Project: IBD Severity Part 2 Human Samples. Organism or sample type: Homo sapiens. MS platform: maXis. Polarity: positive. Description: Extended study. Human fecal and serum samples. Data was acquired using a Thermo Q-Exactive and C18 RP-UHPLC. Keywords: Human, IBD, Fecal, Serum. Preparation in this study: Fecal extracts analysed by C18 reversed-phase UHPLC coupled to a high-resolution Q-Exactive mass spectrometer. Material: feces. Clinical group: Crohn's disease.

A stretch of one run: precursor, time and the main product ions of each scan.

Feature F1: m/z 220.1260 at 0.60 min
<peaks>
119.0362 / 45
120.0384 / 4
121.0510 / 10
136.0622 / 13
148.0628 / 100
160.0637 / 9
185.0861 / 4
</peaks>

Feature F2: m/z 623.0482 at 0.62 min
<peaks>
289.9440 / 4
331.9531 / 8
351.9627 / 7
353.9576 / 5
393.9731 / 15
413.9775 / 9
415.9737 / 11
455.9879 / 18
457.9853 / 5
475.9942 / 17
477.9897 / 39
540.0068 / 100
541.0071 / 12
558.0171 / 34
</peaks>

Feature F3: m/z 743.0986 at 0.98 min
<peaks>
122.0584 / 16
644.0113 / 100
645.0157 / 13
705.9853 / 4
</peaks>

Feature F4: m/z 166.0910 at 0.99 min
<peaks>
77.0400 / 27
78.0424 / 2
79.0540 / 7
84.9605 / 7
91.0548 / 29
93.0708 / 6
95.0498 / 6
102.0477 / 4
103.0551 / 100
104.0586 / 9
105.0467 / 11
119.0701 / 3
120.0811 / 44
121.0850 / 4
</peaks>

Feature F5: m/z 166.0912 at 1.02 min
<peaks>
65.0403 / 2
77.0391 / 34
79.0548 / 8
84.9602 / 8
86.9561 / 1
91.0552 / 25
92.0591 / 1
93.0700 / 8
95.0500 / 9
102.0470 / 7
102.9716 / 1
103.0552 / 100
104.0579 / 6
105.0454 / 6
107.0492 / 1
118.0662 / 5
119.0735 / 6
120.0812 / 41
121.0865 / 4
</peaks>

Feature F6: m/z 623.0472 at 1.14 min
<peaks>
289.9440 / 4
331.9549 / 8
351.9602 / 5
353.9554 / 4
393.9701 / 19
413.9792 / 10
415.9716 / 10
455.9892 / 16
457.9855 / 5
475.9953 / 21
477.9895 / 33
540.0067 / 100
541.0078 / 12
558.0171 / 34
559.0199 / 5
</peaks>

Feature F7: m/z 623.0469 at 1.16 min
<peaks>
331.9545 / 8
351.9617 / 8
353.9564 / 4
393.9712 / 20
413.9774 / 11
415.9735 / 14
455.9885 / 19
457.9838 / 6
475.9949 / 18
477.9899 / 38
478.9864 / 5
540.0057 / 100
541.0079 / 12
558.0173 / 33
</peaks>

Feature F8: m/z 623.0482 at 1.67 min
<peaks>
125.9926 / 4
289.9462 / 6
331.9557 / 8
351.9630 / 9
393.9708 / 18
413.9756 / 11
415.9731 / 12
455.9874 / 15
457.9803 / 6
475.9948 / 22
477.9894 / 37
478.9933 / 4
540.0066 / 100
541.0105 / 12
558.0170 / 30
559.0239 / 5
</peaks>

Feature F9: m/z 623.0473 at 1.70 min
<peaks>
290.9297 / 5
331.9560 / 8
333.9495 / 4
351.9598 / 6
353.9570 / 5
393.9724 / 17
413.9784 / 11
415.9719 / 11
455.9897 / 13
457.9839 / 5
475.9952 / 19
477.9900 / 33
478.9848 / 4
540.0072 / 100
541.0072 / 10
558.0159 / 30
</peaks>

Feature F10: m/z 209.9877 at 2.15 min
<peaks>
56.9652 / 5
71.9509 / 3
80.9457 / 4
84.0830 / 8
84.9604 / 100
86.0962 / 4
88.9540 / 5
97.9677 / 6
102.9720 / 7
112.9221 / 4
116.9312 / 8
122.9500 / 11
127.0057 / 7
140.9609 / 5
145.0182 / 10
156.9754 / 3
160.9017 / 4
163.0316 / 7
168.9716 / 4
176.9845 / 9
181.0432 / 4
194.9939 / 4
</peaks>

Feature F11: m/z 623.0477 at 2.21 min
<peaks>
289.9427 / 7
311.9476 / 5
331.9539 / 9
351.9602 / 5
393.9698 / 16
413.9787 / 16
415.9721 / 11
455.9891 / 16
457.9827 / 7
475.9963 / 20
477.9890 / 31
478.9926 / 5
540.0058 / 100
541.0109 / 14
558.0162 / 28
559.0214 / 6
</peaks>

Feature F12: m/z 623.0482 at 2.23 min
<peaks>
289.9444 / 5
331.9543 / 8
351.9610 / 6
353.9546 / 5
393.9721 / 19
395.9640 / 4
413.9748 / 10
415.9747 / 12
455.9886 / 17
457.9804 / 6
475.9957 / 18
477.9910 / 34
478.9929 / 4
540.0079 / 100
541.0106 / 13
558.0189 / 30
559.0200 / 4
</peaks>

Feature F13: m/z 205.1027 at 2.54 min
<peaks>
77.0381 / 14
84.0813 / 5
89.0410 / 6
91.0551 / 42
92.0587 / 5
103.0550 / 9
105.0743 / 8
115.0559 / 60
116.0582 / 9
117.0583 / 47
118.0656 / 100
119.0713 / 5
130.0662 / 24
132.0820 / 25
142.0654 / 28
143.0726 / 53
144.0804 / 19
146.0603 / 33
147.0589 / 4
159.0936 / 12
170.0609 / 6
188.0735 / 7
</peaks>

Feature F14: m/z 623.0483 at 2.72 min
<peaks>
289.9443 / 5
290.9281 / 5
331.9568 / 5
351.9593 / 6
353.9582 / 5
393.9706 / 21
413.9786 / 15
415.9735 / 12
455.9897 / 22
457.9818 / 5
475.9957 / 19
477.9896 / 36
540.0070 / 100
541.0114 / 15
558.0175 / 35
559.0217 / 5
</peaks>

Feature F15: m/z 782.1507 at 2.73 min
<peaks>
144.0819 / 100
145.0814 / 8
157.0811 / 5
161.1092 / 17
622.0334 / 12
643.9985 / 7
659.6785 / 4
</peaks>

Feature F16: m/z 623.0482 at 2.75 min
<peaks>
269.9377 / 6
331.9522 / 8
351.9621 / 9
393.9719 / 23
413.9793 / 13
415.9735 / 13
455.9878 / 21
457.9817 / 5
475.9944 / 19
477.9896 / 39
478.9852 / 5
540.0073 / 100
541.0080 / 15
558.0170 / 33
559.0223 / 5
</peaks>

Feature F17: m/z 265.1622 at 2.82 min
<peaks>
70.0674 / 7
84.0807 / 6
84.9595 / 5
103.0555 / 41
120.0808 / 100
121.0849 / 16
123.0435 / 27
124.1134 / 6
201.0992 / 6
239.0239 / 6
257.0333 / 6
</peaks>

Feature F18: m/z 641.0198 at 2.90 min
<peaks>
397.9226 / 20
413.7912 / 21
443.4854 / 19
602.0255 / 100
622.0358 / 35
639.2346 / 21
</peaks>

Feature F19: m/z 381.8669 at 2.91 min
<peaks>
70.0656 / 11
83.0602 / 14
86.1000 / 12
89.0718 / 17
110.0716 / 100
112.0876 / 12
117.0667 / 10
120.0822 / 14
127.0516 / 16
130.0881 / 12
136.0781 / 15
138.0639 / 11
155.0467 / 8
156.0783 / 82
172.0737 / 11
199.1098 / 10
215.1349 / 9
216.0940 / 13
223.1482 / 9
227.1033 / 9
244.1720 / 9
287.1505 / 8
</peaks>

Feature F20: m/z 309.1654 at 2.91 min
<peaks>
70.0662 / 9
84.0812 / 6
86.0968 / 16
104.1067 / 6
120.0814 / 6
129.0255 / 18
129.1015 / 6
151.0398 / 9
173.0546 / 23
181.0501 / 39
181.0808 / 6
182.0551 / 6
203.0922 / 6
225.0758 / 81
226.0792 / 11
231.0657 / 14
243.0644 / 6
253.1481 / 6
260.0675 / 17
275.0930 / 100
276.0958 / 30
280.1198 / 12
</peaks>

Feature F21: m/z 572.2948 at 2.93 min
<peaks>
70.0658 / 10
72.0820 / 16
80.9482 / 12
110.0727 / 36
117.0675 / 9
147.0792 / 14
156.0784 / 100
175.1224 / 12
187.1118 / 9
215.1411 / 24
244.0905 / 9
245.1164 / 11
255.1466 / 15
401.1903 / 11
415.1577 / 9
419.1907 / 15
434.7171 / 9
443.2301 / 9
563.2729 / 17
570.2239 / 11
570.2654 / 12
570.3054 / 14
</peaks>

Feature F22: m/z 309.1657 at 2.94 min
<peaks>
70.0661 / 13
73.0304 / 8
84.0827 / 12
104.1037 / 7
129.0262 / 12
136.0779 / 6
151.0396 / 22
153.0358 / 7
167.0797 / 7
173.0510 / 21
181.0518 / 35
225.0755 / 67
226.0806 / 12
231.0663 / 18
232.0719 / 6
236.0995 / 6
253.1508 / 12
260.0699 / 15
274.0523 / 6
275.0928 / 100
276.0962 / 20
280.1219 / 16
</peaks>

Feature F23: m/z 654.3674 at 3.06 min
<peaks>
74.0613 / 5
75.0441 / 16
126.0577 / 10
204.0878 / 13
248.1586 / 6
287.1352 / 4
312.2003 / 5
491.2065 / 4
530.8005 / 18
531.2960 / 6
572.3099 / 8
572.7809 / 5
572.8121 / 5
580.9527 / 4
581.3228 / 100
581.8251 / 50
582.3276 / 22
582.8285 / 7
594.2936 / 7
614.3522 / 4
622.0493 / 6
627.3450 / 5
</peaks>

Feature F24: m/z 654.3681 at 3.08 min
<peaks>
126.0562 / 14
204.0898 / 20
312.1980 / 9
395.2308 / 6
530.7987 / 22
531.3020 / 9
572.3168 / 10
572.8263 / 7
581.3239 / 100
581.8189 / 77
582.3216 / 25
582.8228 / 10
602.3282 / 5
622.0295 / 14
651.1300 / 6
651.3645 / 6
652.2650 / 10
</peaks>

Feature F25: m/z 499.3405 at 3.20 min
<peaks>
70.0647 / 2
86.0969 / 1
112.1124 / 2
116.0718 / 2
143.1178 / 1
148.0757 / 1
149.0601 / 13
159.0778 / 1
187.1055 / 2
206.1182 / 100
207.1198 / 15
208.1296 / 3
211.1466 / 1
277.1923 / 66
278.1967 / 13
279.1970 / 1
</peaks>

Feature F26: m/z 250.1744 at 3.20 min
<peaks>
72.0795 / 6
84.0811 / 10
91.0564 / 6
93.0701 / 19
103.0548 / 10
107.0499 / 43
108.0549 / 7
112.1127 / 48
120.0788 / 5
121.0655 / 92
122.0686 / 11
129.1401 / 19
148.0806 / 8
149.0612 / 31
150.0631 / 5
206.1179 / 100
207.1191 / 9
</peaks>

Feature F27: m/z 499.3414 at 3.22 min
<peaks>
70.0656 / 3
86.0959 / 6
110.0694 / 2
112.1107 / 2
136.0656 / 1
148.0741 / 2
149.0592 / 12
198.1355 / 1
206.1185 / 100
207.1225 / 17
208.1157 / 3
215.1421 / 4
242.0623 / 2
260.9453 / 2
277.1916 / 64
278.1969 / 13
279.1966 / 2
312.1549 / 1
315.9340 / 2
</peaks>

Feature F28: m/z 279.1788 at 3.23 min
<peaks>
65.0387 / 7
80.0490 / 7
91.0533 / 9
92.0493 / 35
93.0548 / 9
93.0702 / 6
95.0588 / 6
103.0551 / 40
107.0490 / 27
108.0446 / 68
110.0626 / 9
119.0477 / 6
120.0820 / 100
124.0869 / 62
147.0434 / 7
156.0148 / 8
158.0072 / 6
186.0347 / 16
200.1066 / 6
204.0438 / 18
213.1100 / 12
225.0903 / 13
</peaks>

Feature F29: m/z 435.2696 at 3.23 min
<peaks>
72.0811 / 47
86.0987 / 58
129.1033 / 76
199.1072 / 55
214.9336 / 37
215.1132 / 40
244.1633 / 35
247.0889 / 35
339.6744 / 35
390.1958 / 36
398.1192 / 35
427.2305 / 40
433.2141 / 49
435.2715 / 100
</peaks>

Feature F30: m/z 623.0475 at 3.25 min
<peaks>
269.9363 / 4
289.9455 / 8
291.9382 / 4
331.9538 / 9
351.9625 / 6
353.9573 / 6
373.9625 / 4
393.9733 / 21
413.9764 / 10
415.9766 / 11
455.9896 / 18
457.9783 / 4
475.9952 / 15
477.9915 / 39
478.9916 / 4
540.0060 / 100
541.0081 / 13
558.0181 / 31
</peaks>

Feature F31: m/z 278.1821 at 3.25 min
<peaks>
92.0505 / 26
107.0532 / 4
108.0451 / 51
109.0476 / 5
114.0923 / 6
120.0809 / 27
122.0726 / 7
124.0875 / 100
125.0904 / 9
131.0480 / 3
131.1297 / 5
156.0121 / 48
157.0148 / 5
161.0570 / 3
186.0340 / 29
188.0327 / 3
204.0435 / 54
205.0452 / 4
213.1145 / 16
214.0562 / 3
214.1202 / 5
260.1249 / 4
</peaks>

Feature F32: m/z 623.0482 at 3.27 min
<peaks>
289.9448 / 5
331.9553 / 9
351.9620 / 5
393.9715 / 23
413.9770 / 10
415.9740 / 11
455.9875 / 15
457.9848 / 8
475.9940 / 22
477.9914 / 35
478.9888 / 5
540.0062 / 100
541.0090 / 15
558.0182 / 37
559.0256 / 6
</peaks>

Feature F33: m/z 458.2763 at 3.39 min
<peaks>
72.0801 / 15
84.0827 / 8
86.0981 / 15
100.0748 / 5
101.1068 / 4
103.0574 / 5
107.0495 / 13
120.0806 / 8
123.0438 / 5
136.0767 / 12
141.0648 / 5
149.0610 / 12
165.0548 / 11
171.1116 / 6
178.0900 / 6
199.1809 / 5
206.1189 / 100
207.1245 / 10
236.1293 / 13
358.1046 / 6
441.2361 / 13
442.2374 / 6
</peaks>

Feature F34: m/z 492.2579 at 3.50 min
<peaks>
72.0815 / 8
74.0608 / 9
86.0961 / 15
110.0722 / 12
114.0897 / 9
120.0870 / 8
130.0638 / 9
136.0749 / 8
144.0839 / 8
159.0915 / 16
159.1139 / 100
185.1683 / 8
187.1089 / 32
188.0728 / 66
189.0736 / 12
201.1242 / 11
205.0980 / 49
225.1087 / 8
244.1171 / 12
245.0924 / 20
288.1568 / 10
306.1453 / 37
</peaks>

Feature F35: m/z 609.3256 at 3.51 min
<peaks>
136.0759 / 75
201.1226 / 100
276.0620 / 76
279.1274 / 72
389.3289 / 65
440.9548 / 66
565.2356 / 61
</peaks>

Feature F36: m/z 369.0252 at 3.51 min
<peaks>
84.0838 / 4
86.0981 / 5
120.0810 / 6
124.0748 / 5
130.0658 / 3
187.0079 / 20
199.1792 / 4
205.0190 / 66
206.0257 / 13
223.0301 / 100
241.0395 / 74
259.0502 / 13
282.1588 / 3
313.1035 / 3
</peaks>

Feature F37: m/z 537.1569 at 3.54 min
<peaks>
70.0649 / 7
86.0964 / 5
136.0736 / 5
187.0051 / 10
187.1110 / 5
193.1026 / 4
199.1801 / 4
205.0182 / 67
206.0221 / 9
212.1316 / 4
223.0276 / 80
224.0314 / 18
241.0400 / 100
242.0454 / 6
259.0486 / 16
260.0569 / 5
365.9835 / 4
371.0808 / 44
372.0813 / 13
389.0907 / 24
390.0887 / 7
391.0930 / 5
</peaks>

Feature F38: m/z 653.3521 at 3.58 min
<peaks>
116.0718 / 76
120.0836 / 56
230.1496 / 71
622.0314 / 100
635.2787 / 55
</peaks>

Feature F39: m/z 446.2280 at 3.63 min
<peaks>
86.0973 / 18
120.0804 / 11
121.0662 / 5
137.0591 / 6
145.0315 / 8
177.0522 / 14
213.1238 / 7
221.0802 / 100
222.0826 / 18
231.1276 / 8
233.1527 / 7
247.0407 / 6
263.8575 / 6
273.1124 / 6
295.1084 / 5
327.9971 / 6
352.1341 / 6
372.2513 / 7
377.0996 / 6
387.1732 / 6
</peaks>

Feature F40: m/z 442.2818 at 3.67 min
<peaks>
84.0814 / 3
86.0992 / 5
107.0490 / 5
112.1116 / 2
120.0820 / 9
121.0648 / 6
123.0453 / 2
148.0763 / 3
149.0601 / 22
150.0643 / 4
165.0606 / 2
170.0927 / 2
205.1345 / 2
206.1187 / 100
207.1227 / 17
215.1389 / 2
220.1348 / 12
221.0798 / 2
276.2161 / 2
277.1925 / 2
425.2457 / 3
426.2467 / 2
</peaks>

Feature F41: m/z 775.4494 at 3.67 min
<peaks>
157.0846 / 100
403.1637 / 24
522.1553 / 23
531.3323 / 35
622.0314 / 26
</peaks>

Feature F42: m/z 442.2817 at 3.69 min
<peaks>
85.0888 / 2
86.0979 / 3
87.1034 / 3
102.0560 / 2
108.0631 / 2
120.0821 / 7
121.0665 / 10
136.0785 / 3
143.1193 / 2
149.0601 / 37
176.0671 / 3
206.1177 / 100
207.1208 / 14
208.1229 / 2
220.1339 / 4
252.1171 / 2
271.9774 / 2
277.1869 / 2
311.1334 / 3
363.1878 / 3
424.2671 / 3
425.2604 / 2
</peaks>

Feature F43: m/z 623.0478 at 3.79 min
<peaks>
289.9428 / 6
331.9498 / 9
351.9622 / 6
393.9714 / 18
413.9760 / 12
415.9725 / 12
455.9873 / 19
457.9829 / 5
475.9948 / 20
477.9899 / 36
478.9915 / 6
540.0058 / 100
541.0123 / 12
558.0160 / 33
</peaks>

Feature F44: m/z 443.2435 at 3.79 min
<peaks>
114.1037 / 100
126.0921 / 28
131.1305 / 34
136.0740 / 25
185.1693 / 62
199.1525 / 30
205.0992 / 29
241.1002 / 26
279.1364 / 25
288.1110 / 24
303.1422 / 34
319.1737 / 54
321.1977 / 26
336.8559 / 31
381.0709 / 25
385.1940 / 26
393.2132 / 29
425.2264 / 38
427.1930 / 36
440.2212 / 43
440.7177 / 26
441.2251 / 38
</peaks>

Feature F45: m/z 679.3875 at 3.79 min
<peaks>
201.0983 / 13
205.1324 / 19
206.1180 / 100
207.1180 / 16
231.0951 / 17
237.1403 / 13
277.1909 / 37
293.1880 / 16
457.2350 / 15
515.3223 / 14
622.0389 / 29
</peaks>

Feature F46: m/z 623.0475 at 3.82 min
<peaks>
125.9926 / 5
289.9445 / 7
331.9545 / 8
351.9609 / 9
353.9561 / 5
393.9703 / 18
395.9683 / 5
413.9756 / 14
415.9732 / 17
455.9879 / 16
457.9819 / 7
475.9946 / 21
477.9894 / 40
540.0054 / 100
541.0095 / 14
558.0151 / 35
</peaks>

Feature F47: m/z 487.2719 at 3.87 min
<peaks>
120.0816 / 69
180.1021 / 51
243.1332 / 100
294.1943 / 51
300.9104 / 50
370.8458 / 56
374.2288 / 50
393.2017 / 53
423.2014 / 56
484.2581 / 55
</peaks>

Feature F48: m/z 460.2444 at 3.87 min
<peaks>
84.0826 / 14
86.0972 / 4
117.0345 / 4
129.1028 / 4
137.0633 / 9
145.0296 / 8
170.1006 / 3
177.0564 / 15
180.1066 / 9
221.0825 / 100
222.0852 / 7
249.9677 / 4
258.1121 / 5
262.8755 / 4
269.1059 / 5
303.1709 / 4
392.8982 / 4
397.2920 / 6
415.2933 / 4
416.3102 / 4
423.0728 / 4
</peaks>

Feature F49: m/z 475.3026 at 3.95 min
<peaks>
70.0665 / 7
120.0814 / 12
135.0034 / 3
180.1048 / 3
219.1508 / 13
229.1558 / 100
230.1582 / 14
231.1613 / 6
412.1510 / 3
430.2416 / 4
460.1857 / 4
472.2643 / 3
</peaks>

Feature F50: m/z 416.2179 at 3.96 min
<peaks>
73.0291 / 6
107.0499 / 34
121.0291 / 30
122.0336 / 3
131.0487 / 3
165.0554 / 100
166.0586 / 7
167.0672 / 3
180.1040 / 6
183.0794 / 5
192.0427 / 10
207.0661 / 77
208.0685 / 8
211.0760 / 18
239.0705 / 11
251.0925 / 26
252.0962 / 4
256.0740 / 4
271.0971 / 6
313.1163 / 3
357.1350 / 20
358.1357 / 7
</peaks>

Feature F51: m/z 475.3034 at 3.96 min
<peaks>
70.0654 / 27
72.0810 / 8
86.0986 / 15
120.0811 / 38
124.0786 / 4
129.1053 / 4
166.0883 / 4
180.1011 / 4
185.1680 / 9
213.1622 / 4
219.1477 / 14
220.1507 / 6
229.1556 / 100
230.1567 / 13
247.1514 / 6
314.8855 / 3
433.8602 / 4
472.7604 / 4
</peaks>

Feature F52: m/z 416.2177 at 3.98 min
<peaks>
73.0290 / 5
107.0499 / 32
121.0293 / 32
122.0334 / 5
131.0505 / 3
165.0559 / 100
166.0590 / 11
167.0682 / 4
192.0418 / 8
207.0663 / 93
208.0701 / 15
211.0756 / 22
239.0721 / 4
240.0699 / 3
251.0922 / 29
252.0932 / 3
253.0861 / 5
256.0768 / 3
271.0963 / 6
285.1106 / 4
357.1348 / 19
358.1367 / 9
</peaks>

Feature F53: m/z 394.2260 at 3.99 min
<peaks>
72.0815 / 7
84.0902 / 5
86.0978 / 7
120.0844 / 8
124.0758 / 33
138.0953 / 6
144.9332 / 5
160.9232 / 5
174.9952 / 6
180.1020 / 100
181.1028 / 7
199.1801 / 5
200.1835 / 6
303.1697 / 13
304.1783 / 5
</peaks>

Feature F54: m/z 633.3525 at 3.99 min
<peaks>
72.0839 / 23
177.1137 / 38
241.0538 / 23
379.1293 / 23
407.1736 / 26
622.0304 / 38
630.3315 / 100
630.8359 / 37
631.3197 / 38
</peaks>

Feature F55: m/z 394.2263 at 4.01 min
<peaks>
120.0818 / 12
121.0900 / 4
124.0771 / 28
138.0917 / 8
179.0952 / 4
180.1032 / 100
181.0249 / 3
181.1039 / 13
210.0628 / 3
303.1690 / 7
</peaks>

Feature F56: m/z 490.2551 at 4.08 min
<peaks>
70.0664 / 5
86.0973 / 9
90.9781 / 6
110.0652 / 6
158.0898 / 8
229.1564 / 6
251.0916 / 100
252.0944 / 15
253.1006 / 9
266.1422 / 8
314.1608 / 5
487.2251 / 5
</peaks>

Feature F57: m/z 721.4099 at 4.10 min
<peaks>
120.0806 / 27
133.0869 / 79
177.1180 / 24
481.2650 / 27
583.2999 / 26
622.0321 / 26
644.0099 / 24
710.8835 / 29
712.3840 / 24
718.3796 / 100
718.8970 / 32
719.3970 / 33
719.8802 / 25
</peaks>

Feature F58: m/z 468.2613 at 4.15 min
<peaks>
96.0747 / 3
114.0691 / 3
120.0814 / 4
156.1421 / 3
270.1375 / 3
271.1483 / 9
285.1590 / 32
286.1599 / 7
343.1658 / 19
344.1739 / 100
345.1790 / 15
346.1821 / 4
420.3203 / 3
449.4652 / 3
466.2932 / 4
468.2594 / 5
</peaks>

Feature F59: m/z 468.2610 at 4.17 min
<peaks>
110.0695 / 8
138.0680 / 3
156.0786 / 3
177.0798 / 4
220.1244 / 5
225.1409 / 5
257.1557 / 4
269.1316 / 4
270.1359 / 5
271.1425 / 6
272.1491 / 4
279.1487 / 4
279.9957 / 4
285.1610 / 30
286.1674 / 10
299.1777 / 6
343.1664 / 22
344.1740 / 100
345.1766 / 23
346.1785 / 8
347.1747 / 4
468.2618 / 8
</peaks>

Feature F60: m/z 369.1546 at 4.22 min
<peaks>
58.9615 / 4
118.0656 / 15
119.0681 / 4
123.0455 / 74
124.0487 / 5
130.0674 / 14
132.0806 / 16
133.0844 / 4
137.0606 / 4
142.0631 / 7
143.0708 / 6
144.0814 / 17
146.0616 / 82
147.0627 / 11
159.0931 / 52
160.0928 / 9
170.0611 / 16
188.0719 / 100
189.0745 / 19
205.0987 / 4
271.9285 / 3
355.9647 / 3
</peaks>

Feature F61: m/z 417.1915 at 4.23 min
<peaks>
103.0589 / 5
107.0502 / 92
130.0663 / 32
144.0777 / 11
146.0602 / 26
160.0751 / 5
180.1028 / 6
188.0707 / 100
189.0716 / 12
205.0970 / 11
206.0922 / 5
226.1063 / 7
234.0949 / 8
235.1017 / 5
236.1067 / 9
250.0818 / 5
259.0820 / 5
294.1140 / 23
295.1154 / 10
296.1193 / 6
299.1525 / 6
315.1021 / 6
</peaks>

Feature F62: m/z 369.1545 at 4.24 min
<peaks>
58.9630 / 5
118.0650 / 8
123.0452 / 54
130.0654 / 11
132.0812 / 14
142.0659 / 9
143.0717 / 2
144.0835 / 19
145.0821 / 2
146.0602 / 80
147.0638 / 8
150.1344 / 2
159.0919 / 40
160.0959 / 7
170.0612 / 12
185.0738 / 2
188.0717 / 100
189.0733 / 8
210.9189 / 2
239.0365 / 2
247.9339 / 4
273.9507 / 2
</peaks>

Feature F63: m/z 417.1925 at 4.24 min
<peaks>
107.0499 / 89
108.0542 / 11
118.0672 / 10
130.0650 / 35
146.0612 / 19
170.0601 / 5
180.1064 / 5
188.0712 / 100
189.0721 / 4
203.0794 / 6
205.0995 / 5
233.1131 / 8
234.0924 / 19
235.0962 / 8
236.1046 / 7
248.1071 / 8
248.9087 / 6
273.1222 / 5
294.1129 / 23
331.1975 / 4
400.1582 / 6
</peaks>
